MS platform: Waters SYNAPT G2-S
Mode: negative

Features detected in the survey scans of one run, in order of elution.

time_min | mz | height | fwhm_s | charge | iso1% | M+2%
1.57 | 239.901 | 4.0e2 | 23 | - | - | -
1.57 | 112.986 | 3.6e2 | 23 | - | - | -
1.57 | 101.941 | 2.7e2 | 23 | - | - | -
1.57 | 453.097 | 2.7e2 | 16 | - | - | -
1.71 | 202.071 | 1.1e3 | 28 | - | - | -
1.71 | 525.041 | 1.0e3 | 17 | - | - | -
1.71 | 141.019 | 1.0e3 | 28 | - | - | -
1.71 | 337.072 | 6.4e2 | 13 | - | - | -
1.85 | 173.008 | 1.0e3 | 20 | - | - | -
1.85 | 276.087 | 9.8e2 | 24 | - | - | -
1.93 | 183.029 | 1.1e3 | 25 | - | - | -
1.93 | 155.034 | 5.2e2 | 32 | - | - | -
1.99 | 157.013 | 1.1e3 | 58 | - | - | -
1.99 | 241.069 | 9.7e2 | 41 | - | - | -
1.99 | 433.126 | 8.7e2 | 16 | - | - | -
1.99 | 483.107 | 7.9e2 | 44 | - | - | -
2.05 | 290.104 | 1.1e3 | 33 | - | - | -
2.05 | 389.139 | 1.1e3 | 46 | - | - | -
2.05 | 423.124 | 6.6e2 | 53 | - | - | -
2.05 | 445.122 | 6.4e2 | 25 | - | - | -
2.13 | 455.112 | 1.1e3 | 37 | - | - | -
2.13 | 451.117 | 8.7e2 | 37 | - | - | -
2.19 | 457.126 | 9.3e2 | 32 | - | - | -
2.19 | 477.096 | 7.5e2 | 57 | - | - | -
2.19 | 405.132 | 6.9e2 | 49 | - | - | -
2.27 | 391.155 | 1.1e3 | 20 | - | - | -
2.27 | 467.111 | 1.1e3 | 46 | - | - | -
2.27 | 433.163 | 5.7e2 | 34 | - | - | -
2.33 | 221.044 | 1.1e3 | 24 | - | - | -
2.41 | 493.126 | 6.6e2 | 32 | - | - | -
2.41 | 293.100 | 6.4e2 | 37 | - | - | -
2.41 | 373.145 | 4.8e2 | 29 | - | - | -
2.47 | 299.019 | 1.2e3 | 41 | - | - | -
2.47 | 219.064 | 1.1e3 | 37 | - | - | -
2.47 | 331.009 | 1.1e3 | 46 | - | - | -
2.47 | 331.086 | 8.4e2 | 16 | - | - | -
2.47 | 443.150 | 8.4e2 | 34 | - | - | -
2.47 | 377.083 | 6.5e2 | 29 | - | - | -
2.47 | 483.140 | 5.8e2 | 37 | - | - | -
2.53 | 171.102 | 7.5e2 | 29 | - | - | -
2.61 | 382.109 | 8.6e2 | 20 | - | - | -
2.61 | 245.138 | 8.6e2 | 32 | - | - | -
2.61 | 461.100 | 7.4e2 | 20 | - | - | -
2.67 | 463.115 | 9.9e2 | 17 | - | - | -
2.67 | 429.170 | 8.3e2 | 34 | - | - | -
2.67 | 267.084 | 6.1e2 | 45 | - | - | -
2.75 | 334.128 | 5.6e2 | 37 | - | - | -
2.81 | 467.146 | 1.1e3 | 36 | - | - | -
2.81 | 335.183 | 8.8e2 | 37 | - | - | -
2.81 | 333.091 | 5.2e2 | 29 | - | - | -
2.81 | 471.142 | 3.9e2 | 33 | - | - | -
3.01 | 159.102 | 5.3e2 | 25 | - | - | -
3.01 | 341.031 | 4.1e2 | 20 | - | - | -
3.09 | 405.076 | 8.8e2 | 28 | - | - | -
3.09 | 589.179 | 8.8e2 | 15 | - | - | -
3.09 | 427.153 | 5.8e2 | 57 | - | - | -
3.09 | 423.085 | 3.5e2 | 65 | - | - | -
3.15 | 449.099 | 1.1e3 | 32 | - | - | -
3.15 | 147.045 | 1.0e3 | 21 | - | - | -
3.15 | 185.117 | 9.9e2 | 25 | - | - | -
3.15 | 329.120 | 8.1e2 | 28 | - | - | -
3.15 | 493.200 | 7.5e2 | 25 | - | - | -
3.15 | 179.034 | 6.7e2 | 40 | - | - | -
3.15 | 315.176 | 6.4e2 | 20 | - | - | -
3.15 | 333.151 | 6.2e2 | 53 | - | - | -
3.15 | 497.191 | 6.2e2 | 73 | - | - | -
3.15 | 461.100 | 5.8e2 | 24 | - | - | -
3.15 | 111.009 | 3.5e2 | 24 | - | - | -
3.23 | 381.113 | 1.1e3 | 25 | - | - | -
3.23 | 443.147 | 7.5e2 | 52 | - | - | -
3.23 | 289.162 | 5.2e2 | 25 | - | - | -
3.23 | 247.059 | 4.3e2 | 42 | - | - | -
3.23 | 477.130 | 4.2e2 | 21 | - | - | -
3.23 | 279.082 | 2.6e2 | 28 | - | - | -
3.29 | 445.164 | 1.1e3 | 25 | - | - | -
3.29 | 211.059 | 1.0e3 | 17 | - | - | -
3.29 | 149.060 | 5.3e2 | 20 | - | - | -
3.29 | 165.041 | 5.1e2 | 57 | - | - | -
3.29 | 549.159 | 5.0e2 | 21 | - | - | -
3.29 | 217.085 | 4.9e2 | 20 | - | - | -
3.29 | 473.095 | 4.5e2 | 48 | - | - | -
3.37 | 405.170 | 1.1e3 | 28 | - | - | -
3.37 | 555.233 | 8.5e2 | 24 | - | - | -
3.37 | 269.098 | 7.8e2 | 20 | - | - | -
3.37 | 251.088 | 7.7e2 | 20 | - | - | -
3.37 | 465.091 | 7.0e2 | 32 | - | - | -
3.37 | 307.113 | 5.4e2 | 28 | - | - | -
3.37 | 255.121 | 4.7e2 | 33 | - | - | -
3.37 | 215.126 | 4.6e2 | 28 | - | - | -
3.37 | 167.918 | 2.9e2 | 52 | - | - | -
3.43 | 246.036 | 7.3e2 | 25 | - | - | -
3.43 | 331.086 | 2.8e2 | 33 | - | - | -
3.48 | 233.079 | 6.9e2 | 37 | - | - | -
3.48 | 313.161 | 4.8e2 | 25 | - | - | -
3.48 | 492.179 | 4.5e2 | 45 | - | - | -
3.48 | 318.134 | 3.7e2 | 24 | - | - | -
3.56 | 405.113 | 1.1e3 | 41 | - | - | -
3.56 | 101.941 | 9.0e2 | 230 | - | - | -
3.56 | 493.161 | 7.6e2 | 52 | - | - | -
3.56 | 332.113 | 3.4e2 | 25 | - | - | -
3.56 | 343.044 | 2.4e2 | 21 | - | - | -
3.56 | 186.927 | 2.3e2 | 15 | - | - | -
3.62 | 483.140 | 5.0e2 | 28 | - | - | -
3.62 | 217.046 | 4.9e2 | 24 | - | - | -
3.62 | 223.094 | 3.6e2 | 45 | - | - | -
3.62 | 285.167 | 2.4e2 | 17 | - | - | -
3.70 | 387.101 | 8.8e2 | 25 | - | - | -
3.70 | 423.122 | 7.0e2 | 33 | - | - | -
3.70 | 405.073 | 6.4e2 | 17 | - | - | -
3.70 | 149.907 | 4.7e2 | 17 | - | - | -
3.76 | 407.183 | 4.3e2 | 53 | - | - | -
3.76 | 280.114 | 3.3e2 | 23 | - | - | -
3.76 | 334.128 | 3.2e2 | 73 | - | - | -
3.76 | 327.049 | 3.0e2 | 50 | - | - | -
3.84 | 283.115 | 1.1e3 | 20 | - | - | -
3.84 | 403.115 | 9.4e2 | 20 | - | - | -
3.84 | 321.151 | 8.2e2 | 15 | - | - | -
3.84 | 239.127 | 7.1e2 | 28 | - | - | -
3.84 | 331.136 | 5.1e2 | 32 | - | - | -
3.90 | 317.876 | 3.1e2 | 48 | - | - | -
3.90 | 349.181 | 2.6e2 | 57 | - | - | -
3.90 | 559.063 | 2.2e2 | 41 | - | - | -
3.95 | 227.127 | 1.1e3 | 20 | - | - | -
3.95 | 507.199 | 8.8e2 | 20 | - | - | -
3.95 | 299.018 | 6.0e2 | 28 | - | - | -
3.95 | 407.130 | 5.9e2 | 65 | - | - | -
3.95 | 429.169 | 3.7e2 | 28 | - | - | -
3.95 | 517.084 | 3.4e2 | 37 | - | - | -
3.95 | 503.107 | 2.2e2 | 20 | - | - | -
4.03 | 547.094 | 5.0e2 | 28 | - | - | -
4.09 | 451.152 | 1.1e3 | 28 | - | - | -
4.09 | 163.039 | 5.7e2 | 25 | - | - | -
4.09 | 254.922 | 5.0e2 | 57 | - | - | -
4.09 | 461.142 | 2.4e2 | 17 | - | - | -
4.09 | 257.137 | 2.3e2 | 25 | - | - | -
4.17 | 287.147 | 7.7e2 | 37 | - | - | -
4.17 | 505.127 | 3.6e2 | 28 | - | - | -
4.17 | 251.087 | 3.3e2 | 68 | - | - | -
4.17 | 607.225 | 3.1e2 | 48 | - | - | -
4.17 | 233.043 | 2.9e2 | 25 | - | - | -
4.17 | 158.978 | 1.9e2 | 28 | - | - | -
4.23 | 469.161 | 1.1e3 | 32 | - | - | -
4.23 | 217.085 | 6.9e2 | 28 | - | - | -
4.23 | 491.144 | 5.6e2 | 45 | - | - | -
4.23 | 452.915 | 5.0e2 | 35 | - | - | -
4.23 | 329.868 | 3.0e2 | 23 | - | - | -
4.23 | 520.900 | 1.8e2 | 23 | - | - | -
4.31 | 353.029 | 1.1e3 | 25 | - | - | -
4.31 | 463.118 | 3.3e2 | 28 | - | - | -
4.37 | 431.185 | 1.2e3 | 45 | - | - | -
4.37 | 283.025 | 1.1e3 | 33 | - | - | -
4.37 | 519.142 | 9.3e2 | 40 | - | - | -
4.37 | 421.106 | 8.5e2 | 17 | - | - | -
4.37 | 495.177 | 7.3e2 | 32 | - | - | -
4.37 | 310.927 | 6.4e2 | 25 | - | - | -
4.37 | 271.872 | 4.0e2 | 121 | - | - | -
4.37 | 313.162 | 3.8e2 | 15 | - | - | -
4.37 | 186.928 | 3.7e2 | 32 | - | - | -
4.37 | 461.193 | 3.1e2 | 23 | - | - | -
4.37 | 521.151 | 2.5e2 | 41 | - | - | -
4.43 | 441.133 | 8.7e2 | 25 | - | - | -
4.51 | 482.240 | 5.1e2 | 41 | - | - | -
4.51 | 377.176 | 4.0e2 | 28 | - | - | -
4.51 | 429.173 | 3.9e2 | 28 | - | - | -
4.51 | 441.167 | 2.0e2 | 28 | - | - | -
4.51 | 150.915 | 1.8e2 | 37 | - | - | -
4.56 | 157.012 | 4.4e2 | 52 | - | - | -
4.64 | 513.186 | 4.6e2 | 64 | - | - | -
4.70 | 289.882 | 8.2e2 | 156 | - | - | -
4.70 | 263.088 | 3.5e2 | 32 | - | - | -
4.70 | 209.117 | 2.4e2 | 21 | - | - | -
4.70 | 439.113 | 1.8e2 | 37 | - | - | -
4.84 | 685.079 | 7.7e2 | 28 | - | - | -
4.84 | 405.104 | 5.4e2 | 25 | - | - | -
4.84 | 201.111 | 4.0e2 | 20 | - | - | -
4.90 | 451.150 | 4.1e2 | 15 | - | - | -
4.90 | 229.142 | 3.1e2 | 48 | - | - | -
4.98 | 205.087 | 7.7e2 | 13 | - | - | -
4.98 | 223.096 | 4.1e2 | 20 | - | - | -
4.98 | 117.935 | 3.2e2 | 40 | - | - | -
4.98 | 339.862 | 2.9e2 | 156 | - | - | -
4.98 | 165.041 | 2.2e2 | 48 | - | - | -
5.03 | 369.113 | 1.0e3 | 20 | - | - | -
5.03 | 387.196 | 9.0e2 | 40 | - | - | -
5.03 | 452.916 | 4.7e2 | 68 | - | - | -
5.03 | 420.836 | 3.8e2 | 45 | - | - | -
5.03 | 519.180 | 3.7e2 | 23 | - | - | -
5.03 | 186.929 | 3.6e2 | 101 | - | - | -
5.03 | 329.867 | 2.7e2 | 33 | - | - | -
5.03 | 237.905 | 2.7e2 | 33 | - | - | -
5.03 | 163.940 | 2.5e2 | 136 | - | - | -
5.11 | 242.941 | 9.7e2 | 98 | - | - | -
5.11 | 447.179 | 9.5e2 | 25 | - | - | -
5.11 | 397.853 | 5.8e2 | 40 | - | - | -
5.11 | 254.923 | 4.9e2 | 48 | - | - | -
5.11 | 259.179 | 4.7e2 | 45 | - | - | -
5.11 | 365.883 | 3.8e2 | 56 | - | - | -
5.11 | 146.938 | 3.5e2 | 43 | - | - | -
5.11 | 465.840 | 3.1e2 | 63 | - | - | -
5.11 | 371.898 | 3.1e2 | 48 | - | - | -
5.11 | 443.857 | 2.6e2 | 65 | - | - | -
5.11 | 247.095 | 2.3e2 | 52 | - | - | -
5.11 | 102.971 | 1.7e2 | 45 | - | - | -
5.11 | 114.989 | 1.6e2 | 32 | - | - | -
5.17 | 301.069 | 6.6e2 | 28 | - | - | -
5.17 | 378.913 | 5.5e2 | 56 | - | - | -
5.17 | 384.930 | 5.5e2 | 116 | - | - | -
5.17 | 371.894 | 3.5e2 | 40 | - | - | -
5.17 | 445.159 | 2.7e2 | 28 | - | - | -
5.17 | 469.159 | 2.3e2 | 28 | - | - | -
5.17 | 437.138 | 1.4e2 | 23 | - | - | -
5.25 | 403.154 | 1.1e3 | 20 | - | - | -
5.25 | 446.899 | 3.3e2 | 36 | - | - | -
5.25 | 443.090 | 2.3e2 | 45 | - | - | -
5.25 | 211.096 | 1.8e2 | 28 | - | - | -
5.31 | 567.063 | 1.1e3 | 20 | - | - | -
5.31 | 321.178 | 5.5e2 | 33 | - | - | -
5.31 | 576.009 | 4.0e2 | 23 | - | - | -
5.31 | 397.111 | 3.3e2 | 23 | - | - | -
5.31 | 407.844 | 3.2e2 | 72 | - | - | -
5.31 | 475.827 | 2.7e2 | 65 | - | - | -
5.31 | 325.150 | 2.3e2 | 23 | - | - | -
5.31 | 392.776 | 2.2e2 | 20 | - | - | -
5.37 | 195.912 | 1.0e3 | 76 | - | - | -
5.37 | 167.918 | 4.9e2 | 76 | - | - | -
5.37 | 317.877 | 4.2e2 | 56 | - | - | -
5.37 | 449.101 | 4.2e2 | 40 | - | - | -
5.37 | 471.216 | 2.4e2 | 36 | - | - | -
5.37 | 268.866 | 2.0e2 | 45 | - | - | -
5.37 | 387.233 | 2.0e2 | 28 | - | - | -
5.37 | 356.825 | 1.9e2 | 20 | - | - | -
5.45 | 316.944 | 1.0e3 | 61 | - | - | -
5.45 | 485.157 | 7.5e2 | 28 | - | - | -
5.45 | 341.155 | 6.8e2 | 36 | - | - | -
5.45 | 243.878 | 6.1e2 | 141 | - | - | -
5.45 | 525.225 | 4.5e2 | 35 | - | - | -
5.45 | 143.935 | 3.0e2 | 68 | - | - | -
5.45 | 175.959 | 2.1e2 | 41 | - | - | -
5.50 | 146.961 | 7.9e2 | 81 | - | - | -
5.50 | 181.086 | 5.7e2 | 23 | - | - | -
5.50 | 349.198 | 5.2e2 | 32 | - | - | -
5.50 | 342.868 | 2.9e2 | 53 | - | - | -
5.58 | 219.064 | 1.1e3 | 32 | - | - | -
5.58 | 289.064 | 8.8e2 | 32 | - | - | -
5.58 | 274.883 | 3.8e2 | 52 | - | - | -
5.58 | 375.873 | 3.5e2 | 96 | - | - | -
5.58 | 352.848 | 3.2e2 | 68 | - | - | -
5.58 | 211.906 | 2.9e2 | 56 | - | - | -
5.58 | 179.055 | 2.8e2 | 32 | - | - | -
5.58 | 161.925 | 1.8e2 | 48 | - | - | -
5.72 | 429.190 | 1.1e3 | 23 | - | - | -
5.72 | 435.122 | 8.4e2 | 15 | - | - | -
5.72 | 391.156 | 7.1e2 | 28 | - | - | -
5.72 | 304.911 | 4.0e2 | 76 | - | - | -
5.72 | 146.937 | 3.4e2 | 23 | - | - | -
5.72 | 547.265 | 2.7e2 | 15 | - | - | -
5.78 | 375.161 | 1.2e3 | 41 | - | - | -
5.78 | 453.132 | 8.3e2 | 62 | - | - | -
5.78 | 437.137 | 7.7e2 | 20 | - | - | -
5.78 | 423.121 | 7.3e2 | 24 | - | - | -
5.78 | 190.927 | 4.4e2 | 23 | - | - | -
5.78 | 475.117 | 1.7e2 | 20 | - | - | -
5.84 | 541.215 | 7.7e2 | 32 | - | - | -
5.97 | 313.104 | 4.0e2 | 28 | - | - | -
6.05 | 421.105 | 8.3e2 | 12 | - | - | -
6.05 | 447.123 | 4.6e2 | 32 | - | - | -
6.05 | 443.147 | 4.2e2 | 45 | - | - | -
6.05 | 187.096 | 3.8e2 | 33 | - | - | -
6.11 | 231.050 | 6.0e2 | 44 | - | - | -
6.11 | 479.144 | 5.6e2 | 61 | - | - | -
6.11 | 491.112 | 5.3e2 | 20 | - | - | -
6.11 | 433.146 | 3.6e2 | 20 | - | - | -
6.11 | 463.120 | 3.0e2 | 20 | - | - | -
6.11 | 460.151 | 2.8e2 | 29 | - | - | -
6.19 | 245.077 | 1.1e3 | 25 | - | - | -
6.19 | 565.216 | 9.6e2 | 29 | - | - | -
6.19 | 521.154 | 4.8e2 | 25 | - | - | -
6.25 | 447.160 | 1.1e3 | 29 | - | - | -
6.25 | 287.183 | 4.9e2 | 29 | - | - | -
6.31 | 503.241 | 1.1e3 | 37 | - | - | -
6.31 | 359.130 | 9.8e2 | 37 | - | - | -
6.31 | 481.125 | 9.4e2 | 37 | - | - | -
6.31 | 493.161 | 8.0e2 | 34 | - | - | -
6.31 | 467.182 | 6.4e2 | 29 | - | - | -
6.31 | 247.071 | 5.9e2 | 15 | - | - | -
6.39 | 221.080 | 1.0e3 | 29 | - | - | -
6.39 | 297.167 | 9.8e2 | 37 | - | - | -
6.39 | 469.163 | 8.8e2 | 44 | - | - | -
6.39 | 531.271 | 7.9e2 | 37 | - | - | -
6.39 | 299.146 | 7.3e2 | 17 | - | - | -
6.39 | 373.255 | 5.0e2 | 49 | - | - | -
6.45 | 103.004 | 1.1e3 | 29 | - | - | -
6.45 | 377.213 | 1.0e3 | 22 | - | - | -
6.45 | 291.119 | 9.4e2 | 29 | - | - | -
6.45 | 317.098 | 7.8e2 | 24 | - | - | -
6.45 | 279.121 | 7.7e2 | 24 | - | - | -
6.45 | 473.195 | 7.2e2 | 36 | - | - | -
6.45 | 131.035 | 3.9e2 | 61 | - | - | -
6.53 | 497.155 | 9.3e2 | 37 | - | - | -
6.53 | 388.175 | 8.1e2 | 32 | - | - | -
6.53 | 487.211 | 7.9e2 | 36 | - | - | -
6.53 | 485.230 | 7.9e2 | 69 | - | - | -
6.53 | 327.214 | 6.5e2 | 41 | - | - | -
6.53 | 439.187 | 6.3e2 | 37 | - | - | -
6.53 | 317.135 | 5.9e2 | 41 | - | - | -
6.53 | 501.227 | 5.4e2 | 61 | - | - | -
6.53 | 399.197 | 3.6e2 | 41 | - | - | -
6.59 | 401.175 | 1.1e3 | 37 | - | - | -
6.59 | 443.056 | 1.1e3 | 20 | - | - | -
6.59 | 387.233 | 9.6e2 | 41 | - | - | -
6.59 | 299.183 | 9.2e2 | 94 | - | - | -
6.59 | 181.123 | 9.0e2 | 12 | - | - | -
6.59 | 481.160 | 5.5e2 | 36 | - | - | -
6.59 | 365.191 | 5.1e2 | 45 | - | - | -
6.59 | 373.180 | 4.9e2 | 34 | - | - | -
6.59 | 465.205 | 4.7e2 | 49 | - | - | -
6.67 | 315.178 | 8.1e2 | 53 | - | - | -
6.67 | 369.223 | 6.2e2 | 74 | - | - | -
6.67 | 553.254 | 6.0e2 | 42 | - | - | -
6.67 | 387.197 | 5.8e2 | 32 | - | - | -
6.73 | 405.207 | 1.0e3 | 20 | - | - | -
6.73 | 346.165 | 6.5e2 | 57 | - | - | -
6.73 | 475.246 | 5.4e2 | 42 | - | - | -
6.73 | 488.250 | 4.8e2 | 29 | - | - | -
6.79 | 519.308 | 1.1e3 | 24 | - | - | -
6.79 | 285.168 | 9.1e2 | 66 | - | - | -
6.79 | 391.228 | 8.6e2 | 17 | - | - | -
6.79 | 463.112 | 7.5e2 | 37 | - | - | -
6.79 | 257.174 | 7.0e2 | 54 | - | - | -
6.79 | 499.246 | 6.5e2 | 54 | - | - | -
6.79 | 501.259 | 5.5e2 | 25 | - | - | -
6.79 | 371.238 | 5.0e2 | 57 | - | - | -
6.79 | 363.176 | 3.6e2 | 29 | - | - | -
6.87 | 515.277 | 9.8e2 | 37 | - | - | -
6.87 | 239.127 | 8.0e2 | 20 | - | - | -
6.87 | 309.131 | 7.2e2 | 29 | - | - | -
6.87 | 493.234 | 6.9e2 | 32 | - | - | -
6.87 | 503.277 | 4.1e2 | 37 | - | - | -
6.93 | 455.180 | 8.4e2 | 17 | - | - | -
6.93 | 483.215 | 7.7e2 | 37 | - | - | -
6.93 | 353.196 | 7.5e2 | 29 | - | - | -
6.93 | 479.178 | 6.3e2 | 32 | - | - | -
6.93 | 427.227 | 5.6e2 | 45 | - | - | -
6.93 | 493.201 | 3.9e2 | 32 | - | - | -
6.93 | 442.212 | 3.0e2 | 45 | - | - | -
7.01 | 495.251 | 1.1e3 | 22 | - | - | -
7.01 | 263.125 | 9.2e2 | 22 | - | - | -
7.01 | 325.198 | 5.8e2 | 29 | - | - | -
7.01 | 341.192 | 4.8e2 | 69 | - | - | -
7.01 | 417.243 | 3.2e2 | 45 | - | - | -
7.07 | 626.351 | 1.0e3 | 17 | - | - | -
7.07 | 431.256 | 2.8e2 | 24 | - | - | -
7.15 | 353.228 | 8.5e2 | 40 | - | - | -
7.15 | 379.188 | 4.8e2 | 33 | - | - | -
7.15 | 247.080 | 3.6e2 | 40 | - | - | -
7.15 | 309.167 | 3.1e2 | 60 | - | - | -
7.21 | 539.275 | 9.1e2 | 44 | - | - | -
7.21 | 489.205 | 8.9e2 | 37 | - | - | -
7.21 | 351.214 | 5.0e2 | 20 | - | - | -
7.21 | 457.238 | 4.8e2 | 45 | - | - | -
7.21 | 242.941 | 3.5e2 | 61 | - | - | -
7.21 | 537.259 | 2.6e2 | 28 | - | - | -
7.27 | 243.158 | 1.1e3 | 17 | - | - | -
7.27 | 445.235 | 8.4e2 | 57 | - | - | -
7.27 | 503.313 | 7.4e2 | 28 | - | - | -
7.27 | 467.215 | 2.9e2 | 25 | - | - | -
7.27 | 279.156 | 2.8e2 | 33 | - | - | -
7.35 | 447.249 | 1.1e3 | 17 | - | - | -
7.35 | 315.178 | 1.1e3 | 25 | - | - | -
7.35 | 491.312 | 8.8e2 | 24 | - | - | -
7.35 | 351.159 | 7.6e2 | 65 | - | - | -
7.35 | 225.058 | 7.5e2 | 24 | - | - | -
7.35 | 246.576 | 5.2e2 | 21 | - | - | -
7.35 | 469.236 | 4.6e2 | 28 | - | - | -
7.35 | 307.151 | 3.6e2 | 20 | - | - | -
7.35 | 609.357 | 2.9e2 | 20 | - | - | -
7.41 | 345.184 | 4.2e2 | 20 | - | - | -
7.41 | 134.060 | 2.7e2 | 28 | - | - | -
7.41 | 381.205 | 2.0e2 | 53 | - | - | -
7.49 | 509.191 | 9.7e2 | 20 | - | - | -
7.49 | 611.371 | 6.1e2 | 23 | - | - | -
7.49 | 459.252 | 5.0e2 | 28 | - | - | -
7.49 | 383.202 | 4.3e2 | 13 | - | - | -
7.54 | 183.138 | 9.7e2 | 13 | - | - | -
7.54 | 593.359 | 4.7e2 | 16 | - | - | -
7.54 | 212.001 | 2.9e2 | 57 | - | - | -
7.54 | 478.839 | 2.3e2 | 17 | - | - | -
7.62 | 381.223 | 8.5e2 | 20 | - | - | -
7.62 | 209.153 | 7.0e2 | 23 | - | - | -
7.62 | 473.266 | 6.4e2 | 16 | - | - | -
7.62 | 269.173 | 3.6e2 | 20 | - | - | -
7.62 | 232.058 | 3.4e2 | 77 | - | - | -
7.62 | 400.902 | 2.5e2 | 53 | - | - | -
7.62 | 258.915 | 2.5e2 | 25 | - | - | -
7.62 | 307.192 | 2.4e2 | 15 | - | - | -
7.68 | 183.011 | 4.4e2 | 25 | - | - | -
7.68 | 197.153 | 4.0e2 | 23 | - | - | -
7.68 | 184.915 | 2.3e2 | 89 | - | - | -
7.68 | 148.918 | 1.4e2 | 36 | - | - | -
7.74 | 195.905 | 5.2e2 | 25 | - | - | -
